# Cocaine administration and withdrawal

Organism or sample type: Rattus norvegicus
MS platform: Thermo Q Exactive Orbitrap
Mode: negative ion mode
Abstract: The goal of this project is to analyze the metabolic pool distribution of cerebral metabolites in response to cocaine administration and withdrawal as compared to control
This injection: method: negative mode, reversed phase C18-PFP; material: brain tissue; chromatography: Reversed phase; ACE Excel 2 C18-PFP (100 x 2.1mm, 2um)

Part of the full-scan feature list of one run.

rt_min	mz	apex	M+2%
5.78	818.2	9.8e3	-
5.78	337.4	9.1e3	-
5.78	476.5	9.0e3	-
5.78	453.6	8.6e3	-
5.78	489.3	7.0e3	-
5.78	920.1	6.7e3	-
5.79	296.4	4.5e4	-
5.79	417.3	3.9e4	-
5.79	405.3	3.7e4	-
5.79	895.4	3.6e4	-
5.79	903.3	3.6e4	-
5.79	863.3	3.2e4	-
5.79	905.4	2.3e4	-
5.79	706.7	2.3e4	-
5.79	819.6	2.2e4	-
5.79	952.4	2.1e4	-
5.79	751.0	2.0e4	-
5.79	387.2	1.9e4	-
5.79	708.0	1.6e4	-
5.79	307.2	1.5e4	-
5.79	938.4	1.5e4	-
5.79	93.0	1.5e4	-
5.79	884.3	1.4e4	-
5.79	883.4	1.2e4	-
5.79	562.4	1.2e4	-
5.79	840.0	1.0e4	-
5.79	750.3	7.7e3	-
5.79	812.8	7.5e3	-
5.79	682.3	6.6e3	-
5.80	239.3	5.2e4	-
5.80	373.8	4.4e4	-
5.80	421.0	3.4e4	-
5.80	324.6	2.4e4	-
5.80	834.7	2.1e4	-
5.80	312.8	2.1e4	-
5.80	501.4	2.0e4	-
5.80	925.5	2.0e4	-
5.80	851.5	1.6e4	-
5.80	257.2	1.4e4	-
5.80	666.9	1.1e4	-
5.80	972.9	1.0e4	-
5.80	735.4	1.0e4	-
5.80	233.2	7.9e3	-
5.80	189.1	7.5e3	-
5.80	970.8	7.3e3	-
5.80	223.2	6.3e3	-
5.80	727.8	2.2e4	-
5.80	805.6	1.1e4	-
5.80	504.4	9.3e3	-
5.80	824.8	8.9e3	-
5.80	412.2	8.8e3	-
5.81	860.0	2.9e4	-
5.81	980.2	1.7e4	-
5.81	628.6	9.6e3	-
5.81	749.7	6.7e3	-
5.81	655.8	6.1e3	-
5.82	869.1	4.1e4	-
5.82	553.7	9.5e3	-
5.82	907.8	8.6e3	-
5.82	743.6	8.2e3	-
5.82	817.4	7.3e3	-
5.82	918.9	7.2e3	-
5.82	971.6	6.2e3	-
5.82	962.7	6.1e3	-
5.83	914.6	1.9e4	-
5.83	702.5	1.8e4	-
5.83	883.1	1.7e4	-
5.83	135.0	1.5e4	-
5.83	822.4	1.3e4	-
5.83	791.6	1.3e4	-
5.83	361.5	1.3e4	-
5.83	567.6	1.3e4	-
5.83	866.3	1.2e4	-
5.83	921.6	9.4e3	-
5.83	522.6	9.1e3	-
5.83	643.9	3.9e4	-
5.83	631.2	2.9e4	-
5.83	931.7	2.5e4	-
5.83	381.3	2.3e4	-
5.83	568.1	2.1e4	-
5.83	911.2	2.0e4	-
5.83	837.0	1.9e4	-
5.83	792.9	1.7e4	-
5.83	774.8	1.6e4	-
5.83	348.5	1.4e4	-
5.83	429.0	1.4e4	-
5.83	954.0	1.3e4	-
5.83	373.4	1.2e4	-
5.83	696.7	1.2e4	-
5.83	936.2	1.1e4	-
5.83	169.1	1.1e4	-
5.83	899.6	1.1e4	-
5.83	401.0	1.0e4	-
5.83	819.4	1.0e4	-
5.83	909.4	9.5e3	-
5.83	879.1	9.5e3	-
5.83	547.4	9.0e3	-
5.83	928.0	8.7e3	-
5.83	616.7	8.5e3	-
5.83	588.5	6.0e3	-
5.83	606.6	5.8e3	-
5.84	877.4	4.2e4	-
5.84	227.2	4.1e4	-
5.84	870.2	3.8e4	-
5.84	703.0	3.3e4	-
5.84	901.4	3.2e4	-
5.84	630.9	2.9e4	-
5.84	379.2	2.8e4	-
5.84	683.1	2.1e4	-
5.84	834.4	1.9e4	-
5.84	651.7	1.3e4	-
5.84	918.1	1.3e4	-
5.84	960.9	1.3e4	-
5.84	563.4	1.2e4	-
5.84	85.0	1.1e4	-
5.84	159.0	1.1e4	-
5.84	715.2	9.1e3	-
5.84	940.8	8.7e3	-
5.84	247.3	8.6e3	-
5.84	996.2	8.5e3	-
5.84	505.5	8.5e3	-
5.84	843.4	8.4e3	-
5.84	654.1	8.3e3	-
5.84	798.8	8.2e3	-
5.84	425.3	7.2e3	-
5.85	326.8	4.3e4	-
5.85	391.6	2.6e4	-
5.85	415.1	1.9e4	-
5.85	763.2	1.5e4	-
5.85	683.7	1.5e4	-
5.85	965.9	1.4e4	-
5.85	898.7	1.1e4	-
5.85	734.9	9.6e3	-
5.85	972.5	8.0e3	-
5.85	698.6	7.3e3	-
5.85	947.7	6.4e3	-
5.85	137.0	6.3e3	-
5.85	957.9	2.7e4	-
5.85	637.1	1.5e4	-
5.85	927.1	1.5e4	-
5.85	605.7	1.4e4	-
5.85	229.1	1.3e4	-
5.85	945.2	1.2e4	-
5.85	437.3	1.1e4	-
5.85	997.2	1.1e4	-
5.85	935.0	9.4e3	-
5.85	797.7	8.9e3	-
5.85	924.3	7.4e3	-
5.86	956.9	2.7e4	-
5.86	897.2	2.3e4	-
5.86	635.7	1.9e4	-
5.86	979.5	1.8e4	-
5.86	650.8	1.6e4	-
5.86	265.3	1.5e4	-
5.86	374.7	8.3e3	-
5.86	986.9	8.2e3	-
5.86	779.7	7.9e3	-
5.86	711.6	5.8e3	-
5.87	808.6	2.6e4	-
5.87	448.5	1.6e4	-
5.87	475.5	1.5e4	-
5.87	811.6	1.4e4	-
5.87	784.6	1.2e4	-
5.87	885.5	1.1e4	-
5.87	946.8	1.0e4	-
5.87	729.8	9.1e3	-
5.87	577.5	7.7e3	-
5.87	456.4	7.4e3	-
5.87	518.5	3.6e4	-
5.87	475.1	2.2e4	-
5.87	631.9	1.9e4	-
5.87	967.2	1.5e4	-
5.87	507.5	1.2e4	-
5.87	587.4	8.7e3	-
5.87	804.7	6.1e3	-
5.88	621.9	5.3e4	-
5.88	620.6	4.9e4	-
5.88	657.0	3.4e4	-
5.88	790.6	2.4e4	-
5.88	957.4	2.0e4	-
5.88	731.6	1.9e4	-
5.88	241.3	1.9e4	-
5.88	691.7	1.8e4	-
5.88	625.2	1.7e4	-
5.88	221.1	1.6e4	-
5.88	449.4	1.5e4	-
5.88	627.4	1.4e4	-
5.88	924.9	1.3e4	-
5.88	882.5	1.2e4	-
5.88	642.5	1.1e4	-
5.88	712.6	8.8e3	-
5.88	452.5	6.0e3	-
5.89	891.2	4.9e4	-
5.89	643.1	3.2e4	-
5.89	788.6	3.1e4	-
5.89	492.5	2.6e4	-
5.89	356.3	2.1e4	-
5.89	878.4	2.0e4	-
5.89	932.6	1.9e4	-
5.89	821.5	1.8e4	-
